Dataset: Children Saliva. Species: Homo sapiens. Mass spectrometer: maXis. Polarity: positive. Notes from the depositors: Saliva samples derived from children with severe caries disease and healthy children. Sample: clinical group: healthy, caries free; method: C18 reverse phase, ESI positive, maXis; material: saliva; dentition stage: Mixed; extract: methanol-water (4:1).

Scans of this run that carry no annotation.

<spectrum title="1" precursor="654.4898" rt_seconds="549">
<mzs>115.0784 122.0993 123.0111 124.0806 124.1083 125.0835 126.0837 207.0928 291.1976 360.9919 419.2253 430.1101 531.4114 553.5417</mzs>
<intensities>312 182 259 307 194 417 194 185 182 249 249 278 1000 180</intensities>
</spectrum>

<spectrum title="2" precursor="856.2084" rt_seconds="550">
<mzs>283.0501 285.0131 286.0114 287.0089 299.0574 343.0144 355.0746 356.0626 357.0746 372.1006 373.1020 431.0922 448.1210 856.2098</mzs>
<intensities>84 52 50 64 68 65 84 74 71 51 70 49 64 1000</intensities>
</spectrum>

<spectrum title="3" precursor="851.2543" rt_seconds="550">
<mzs>223.0575 266.9908 281.0482 285.0046 299.0678 341.0164 355.0752 356.0767 359.0175 371.1023 372.1043 445.1291 807.9948 851.2523</mzs>
<intensities>569 588 544 571 339 321 1000 718 283 440 358 331 366 315</intensities>
</spectrum>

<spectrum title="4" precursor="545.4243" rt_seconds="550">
<mzs>105.0017 121.0987 123.0023 138.0902 165.1749 175.0806 177.0189 214.1813 242.1916 291.2182 363.2095 364.2117 472.4128 529.5101</mzs>
<intensities>1000 125 309 118 139 121 379 129 119 118 259 114 130 126</intensities>
</spectrum>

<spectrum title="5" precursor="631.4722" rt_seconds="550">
<mzs>100.0781 100.9047 101.0722 102.0727 105.0690 192.9795 193.1833 280.2229 282.0467 290.2076 291.3133 307.2010 488.1293 629.6083</mzs>
<intensities>89 117 1000 455 114 118 105 109 111 87 100 92 91 132</intensities>
</spectrum>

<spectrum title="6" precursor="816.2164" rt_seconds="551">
<mzs>147.0631 221.0846 225.0401 239.0931 281.0505 285.0036 299.0558 355.0693 356.0704 357.0670 374.0744 400.9897 415.0263 429.0847</mzs>
<intensities>119 117 147 128 154 159 332 1000 372 313 108 101 101 236</intensities>
</spectrum>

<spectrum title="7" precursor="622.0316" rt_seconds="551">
<mzs>94.0705 186.9662 193.1235 258.2289 279.2264 298.9478 309.9479 315.2083 335.2649 379.1487 455.9794 553.3956 558.0060 622.0305</mzs>
<intensities>65 54 55 57 56 87 67 55 64 69 56 60 114 1000</intensities>
</spectrum>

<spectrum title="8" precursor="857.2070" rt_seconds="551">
<mzs>163.0702 225.0594 298.0830 357.0673 372.0977 373.1059 442.2243 447.1217 448.1213 513.4147 769.1963 854.8040 855.2126 857.2039</mzs>
<intensities>130 95 119 82 119 178 148 76 90 73 77 84 1000 574</intensities>
</spectrum>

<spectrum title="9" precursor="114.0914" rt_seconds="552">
<mzs>113.0675 114.0625 114.0907 114.1211 114.1427</mzs>
<intensities>191 51 1000 41 33</intensities>
</spectrum>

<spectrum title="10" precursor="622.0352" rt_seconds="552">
<mzs>165.1078 167.0436 167.1745 229.9250 267.9408 286.9379 297.1545 498.9699 540.0024 553.3712 565.3488 619.5222 620.4810 622.0328</mzs>
<intensities>104 105 92 142 97 85 91 85 144 83 103 131 88 1000</intensities>
</spectrum>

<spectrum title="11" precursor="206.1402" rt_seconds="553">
<mzs>76.0742 123.0762 135.9764 164.0790 164.1388 165.1129 177.1084</mzs>
<intensities>1000 636 847 424 678 678 703</intensities>
</spectrum>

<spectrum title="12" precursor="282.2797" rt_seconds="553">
<mzs>163.1360 186.1067 226.2100 240.2641 242.2828 282.2765</mzs>
<intensities>221 186 159 168 179 1000</intensities>
</spectrum>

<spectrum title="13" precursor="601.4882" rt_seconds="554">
<mzs>145.1355 179.0019 193.1791 197.0159 216.1350 279.0903 283.0809 319.1008 420.2378 457.2839 528.4657 599.4175 599.5430 601.4872</mzs>
<intensities>198 335 146 168 146 151 148 162 159 207 178 726 338 1000</intensities>
</spectrum>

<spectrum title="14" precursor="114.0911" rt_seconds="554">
<mzs>113.0735 113.1058 114.0588 114.0921</mzs>
<intensities>117 37 69 1000</intensities>
</spectrum>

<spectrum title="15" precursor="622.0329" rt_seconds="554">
<mzs>165.1305 181.0923 251.2009 271.2284 271.9324 346.2182 373.9568 539.9974 558.0075 618.6089 619.4799 619.5104 619.6013 622.0306</mzs>
<intensities>87 85 72 77 85 73 86 98 104 90 140 158 80 1000</intensities>
</spectrum>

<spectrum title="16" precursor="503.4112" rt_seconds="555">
<mzs>77.0053 83.0840 111.1143 113.1314 121.1015 191.1375 205.1977 250.2657 265.2007 317.2064 335.2305 467.4261 501.4352 501.4631</mzs>
<intensities>799 503 584 550 577 483 826 483 618 544 590 503 590 1000</intensities>
</spectrum>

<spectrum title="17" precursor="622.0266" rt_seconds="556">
<mzs>124.0876 141.1033 227.9319 246.9075 349.9647 385.2849 393.9824 406.2314 458.0022 558.0217 559.0334 586.2745 620.4000 622.0339</mzs>
<intensities>61 72 61 76 66 64 67 83 72 80 62 61 77 1000</intensities>
</spectrum>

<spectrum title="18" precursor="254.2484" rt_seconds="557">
<mzs>125.1335 139.1490 194.8262 252.2420</mzs>
<intensities>1000 608 158 348</intensities>
</spectrum>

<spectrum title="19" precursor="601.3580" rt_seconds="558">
<mzs>164.9857 178.9991 180.0037 182.9768 230.0072 250.1135 255.2277 293.2090 528.4623 559.4683 561.0073 584.4297 585.4139 601.3571</mzs>
<intensities>97 289 81 58 144 64 72 68 133 69 87 60 59 1000</intensities>
</spectrum>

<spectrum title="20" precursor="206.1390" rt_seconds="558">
<mzs>99.0442 133.0858 164.0754 170.1187 173.0974 177.1184 189.1297 206.1366</mzs>
<intensities>209 177 40 139 164 184 133 1000</intensities>
</spectrum>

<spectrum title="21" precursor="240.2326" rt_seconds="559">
<mzs>111.1187 180.1036 181.1937 198.2264 199.2221 240.2344</mzs>
<intensities>172 129 121 185 175 1000</intensities>
</spectrum>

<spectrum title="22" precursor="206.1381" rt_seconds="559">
<mzs>83.0612 125.1365 147.0843 171.1316 188.0713 206.1367</mzs>
<intensities>112 123 199 95 77 1000</intensities>
</spectrum>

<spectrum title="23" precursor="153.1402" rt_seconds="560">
<mzs>152.1151 153.0774 153.1005 153.1398</mzs>
<intensities>89 154 227 1000</intensities>
</spectrum>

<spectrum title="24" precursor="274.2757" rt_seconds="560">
<mzs>111.1124 148.1143 163.1552 231.2132 254.0673</mzs>
<intensities>631 905 1000 774 762</intensities>
</spectrum>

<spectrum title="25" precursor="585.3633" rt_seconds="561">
<mzs>99.0801 157.1200 221.2301 263.1984 312.1716 313.1819 345.1547 346.1561 347.1432 527.3563 583.4323 583.4661 583.5142 585.3609</mzs>
<intensities>32 19 19 23 91 322 182 69 54 25 36 28 23 1000</intensities>
</spectrum>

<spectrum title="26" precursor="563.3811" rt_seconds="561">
<mzs>97.0997 99.1166 102.9843 111.1207 120.9954 121.9975 122.9916 125.1298 167.1808 169.1944 282.2781 289.1796 310.3084 563.3814</mzs>
<intensities>63 87 86 73 1000 69 44 39 129 46 122 257 126 67</intensities>
</spectrum>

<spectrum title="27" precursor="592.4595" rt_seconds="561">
<mzs>120.9918 219.0779 289.1780 309.3259 309.3398 310.3113 311.3079 312.3266 327.3343 405.2712 406.2775 550.3090 574.2468 592.4564</mzs>
<intensities>102 170 286 159 185 1000 301 86 404 249 195 104 109 667</intensities>
</spectrum>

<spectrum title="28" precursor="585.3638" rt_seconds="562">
<mzs>124.1230 226.0957 312.1739 313.1837 314.1887 345.1552 347.1514 347.2532 567.4373 582.4214 582.4628 583.4249 583.5181 585.3652</mzs>
<intensities>25 24 56 253 25 255 25 27 25 50 37 40 32 1000</intensities>
</spectrum>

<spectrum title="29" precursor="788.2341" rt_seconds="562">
<mzs>209.0040 233.0058 234.1839 415.0404 475.3152 505.1172 533.3967 659.4144 705.5515 731.3713 785.5434 786.0582 786.5565 788.2323</mzs>
<intensities>195 202 161 202 183 157 292 188 193 157 583 412 159 1000</intensities>
</spectrum>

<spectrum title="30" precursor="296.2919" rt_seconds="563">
<mzs>85.1024 231.0085 239.1936 254.2799 296.2902</mzs>
<intensities>298 244 176 419 1000</intensities>
</spectrum>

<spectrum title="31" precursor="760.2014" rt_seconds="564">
<mzs>207.0349 223.0638 225.0433 266.9986 281.0499 282.0531 299.0639 355.0730 356.0699 359.0286 371.1033 372.1024 429.0870 760.2062</mzs>
<intensities>289 429 251 233 623 250 592 881 302 351 853 231 270 1000</intensities>
</spectrum>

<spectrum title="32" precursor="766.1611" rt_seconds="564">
<mzs>266.9972 281.0565 281.1043 299.0848 355.0672 357.0657 359.0580 371.0931 373.0995 448.1182 762.2067 763.2044 764.2020 766.1638</mzs>
<intensities>205 189 125 99 182 177 113 124 101 120 160 149 223 1000</intensities>
</spectrum>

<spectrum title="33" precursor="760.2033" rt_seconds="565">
<mzs>223.0623 225.0450 267.0043 281.0504 285.0073 299.0570 355.0711 356.0627 357.0678 359.0266 371.0995 372.1101 430.0918 760.1959</mzs>
<intensities>421 376 224 541 275 371 1000 258 189 184 593 335 284 871</intensities>
</spectrum>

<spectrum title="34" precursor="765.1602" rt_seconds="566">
<mzs>223.0685 281.0555 299.0750 355.0699 356.0674 357.0678 358.0661 371.1019 372.1045 373.1035 601.4833 762.2036 763.2081 765.1556</mzs>
<intensities>61 89 52 65 64 61 53 64 62 111 69 67 54 1000</intensities>
</spectrum>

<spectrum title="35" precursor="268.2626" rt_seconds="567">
<mzs>122.1009 139.9958 166.1192 179.1782 226.0648 226.2547 268.2658</mzs>
<intensities>125 184 213 154 113 63 1000</intensities>
</spectrum>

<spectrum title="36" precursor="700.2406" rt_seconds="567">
<mzs>341.0230 355.0695 369.2545 371.1063 372.1130 429.0925 445.1239 447.1216 497.2766 624.4056 645.3723 646.3635 646.4022 697.5558</mzs>
<intensities>370 850 270 865 320 270 266 254 257 295 1000 292 307 401</intensities>
</spectrum>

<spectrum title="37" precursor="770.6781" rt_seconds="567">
<mzs>178.9984 180.9872 194.9968 198.9769 211.9893 213.0059 229.0041 230.0011 267.0922 647.4647 767.1519 768.1606 769.1484 770.6782</mzs>
<intensities>141 112 153 77 73 77 190 74 74 108 187 280 166 1000</intensities>
</spectrum>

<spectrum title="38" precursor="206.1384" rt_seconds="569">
<mzs>102.0557 165.0919 165.1099 167.1033 206.1361</mzs>
<intensities>201 215 134 195 1000</intensities>
</spectrum>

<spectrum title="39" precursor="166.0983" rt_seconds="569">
<mzs>96.0873 123.0488 124.0876 125.0809 166.0994</mzs>
<intensities>174 112 612 139 1000</intensities>
</spectrum>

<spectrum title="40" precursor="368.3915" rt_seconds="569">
<mzs>88.0761 109.1001 147.1197 163.1473 215.1787 230.1948 266.9962 267.1591 270.2735 287.2719 324.3316 355.0595 368.3884</mzs>
<intensities>92 88 88 86 47 83 101 57 21 52 67 65 1000</intensities>
</spectrum>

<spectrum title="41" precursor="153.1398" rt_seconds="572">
<mzs>152.0746 152.1061 153.0696 153.0980 153.1367</mzs>
<intensities>56 149 171 39 1000</intensities>
</spectrum>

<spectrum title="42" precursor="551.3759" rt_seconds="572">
<mzs>179.1814 267.2779 279.2279 282.2741 296.2973 305.1390 313.1898 327.2610 387.2812 537.0023 547.9382 549.2928 549.4326 551.3728</mzs>
<intensities>212 121 218 123 123 117 129 119 136 179 121 141 162 1000</intensities>
</spectrum>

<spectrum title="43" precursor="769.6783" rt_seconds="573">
<mzs>164.9838 178.9986 180.9952 194.9956 196.0053 197.0111 199.9753 213.0051 229.0029 273.2094 284.1035 435.2726 486.1362 769.6681</mzs>
<intensities>250 247 143 157 65 61 60 188 183 70 87 67 67 1000</intensities>
</spectrum>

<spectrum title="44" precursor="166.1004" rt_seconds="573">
<mzs>108.0750 124.0847 125.0810 166.1035</mzs>
<intensities>183 437 380 1000</intensities>
</spectrum>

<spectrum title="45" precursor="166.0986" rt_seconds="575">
<mzs>124.0849 125.0777 166.0983</mzs>
<intensities>150 35 1000</intensities>
</spectrum>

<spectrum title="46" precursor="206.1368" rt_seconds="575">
<mzs>95.0462 109.1020 163.0929 170.1189 206.1380</mzs>
<intensities>91 36 145 161 1000</intensities>
</spectrum>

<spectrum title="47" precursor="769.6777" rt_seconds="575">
<mzs>164.9849 194.9939 205.0063 210.9970 228.9988 402.8018 435.2687 450.2977 522.3688 604.4845 625.3437 731.4470 767.1355 769.6667</mzs>
<intensities>151 217 162 134 125 141 157 153 109 133 109 173 154 1000</intensities>
</spectrum>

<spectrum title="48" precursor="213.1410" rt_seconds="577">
<mzs>127.0378 130.9632 170.1858 213.1384</mzs>
<intensities>234 303 486 1000</intensities>
</spectrum>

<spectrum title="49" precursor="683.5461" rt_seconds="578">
<mzs>429.3177 456.2048 625.3952 628.6136 635.5204 640.0028 665.6552 681.4779 683.5402</mzs>
<intensities>36 33 40 51 37 31 40 100 1000</intensities>
</spectrum>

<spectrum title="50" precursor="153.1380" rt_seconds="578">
<mzs>152.0819 152.1229 153.0850 153.1104 153.1379</mzs>
<intensities>285 65 232 102 1000</intensities>
</spectrum>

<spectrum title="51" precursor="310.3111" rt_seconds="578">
<mzs>86.0639 268.2979 282.2069 310.3141</mzs>
<intensities>150 38 193 1000</intensities>
</spectrum>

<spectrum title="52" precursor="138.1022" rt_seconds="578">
<mzs>137.1051 138.0648 138.0996 138.1219</mzs>
<intensities>139 153 1000 162</intensities>
</spectrum>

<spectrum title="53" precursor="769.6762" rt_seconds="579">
<mzs>179.0160 180.0042 182.9636 196.9865 197.0044 228.9988 281.1013 413.2773 535.3267 648.4461 649.4257 748.5854 767.6874 769.6752</mzs>
<intensities>190 130 158 165 100 107 135 103 110 93 110 93 135 1000</intensities>
</spectrum>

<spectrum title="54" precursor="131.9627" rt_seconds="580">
<mzs>100.1113 103.9554 121.9655 131.9608</mzs>
<intensities>43 96 1000 278</intensities>
</spectrum>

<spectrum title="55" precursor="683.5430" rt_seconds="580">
<mzs>182.1051 187.1469 248.1532 412.1705 429.3240 490.8473 496.2041 567.4767 639.4611 641.9637 681.5721 683.5464</mzs>
<intensities>80 139 44 78 61 52 117 75 119 44 65 1000</intensities>
</spectrum>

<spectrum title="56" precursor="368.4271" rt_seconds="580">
<mzs>101.0713 123.0757 149.1288 267.0016 324.3317 366.3880 368.4289</mzs>
<intensities>126 101 109 87 67 127 1000</intensities>
</spectrum>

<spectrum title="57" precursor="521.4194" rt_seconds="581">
<mzs>223.0890 410.8089 415.0403 444.4497 463.4312 487.8542 518.4626 518.5089 519.5106 521.4149</mzs>
<intensities>192 154 192 353 132 290 195 113 139 1000</intensities>
</spectrum>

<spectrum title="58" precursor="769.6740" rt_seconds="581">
<mzs>124.0856 179.0002 180.0026 181.0047 198.0166 214.9850 223.0308 228.9930 385.2311 435.2773 647.4575 647.5150 766.8281 769.6708</mzs>
<intensities>48 139 49 45 57 59 86 93 48 67 101 50 46 1000</intensities>
</spectrum>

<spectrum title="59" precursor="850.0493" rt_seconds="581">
<mzs>153.0541 340.9198 451.9535 481.3064 524.6374 524.9478 563.9520 675.9690 784.5937 797.5574 807.9861 829.7170 846.5694 846.8590</mzs>
<intensities>176 108 88 119 98 176 135 119 112 161 1000 123 162 100</intensities>
</spectrum>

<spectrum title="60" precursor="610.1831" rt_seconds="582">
<mzs>147.0655 221.0803 239.0961 240.1038 266.9977 281.0505 285.0090 301.0510 355.0688 356.0671 401.9822 415.0321 419.9963 610.1830</mzs>
<intensities>126 256 107 205 397 438 254 107 743 333 132 165 145 1000</intensities>
</spectrum>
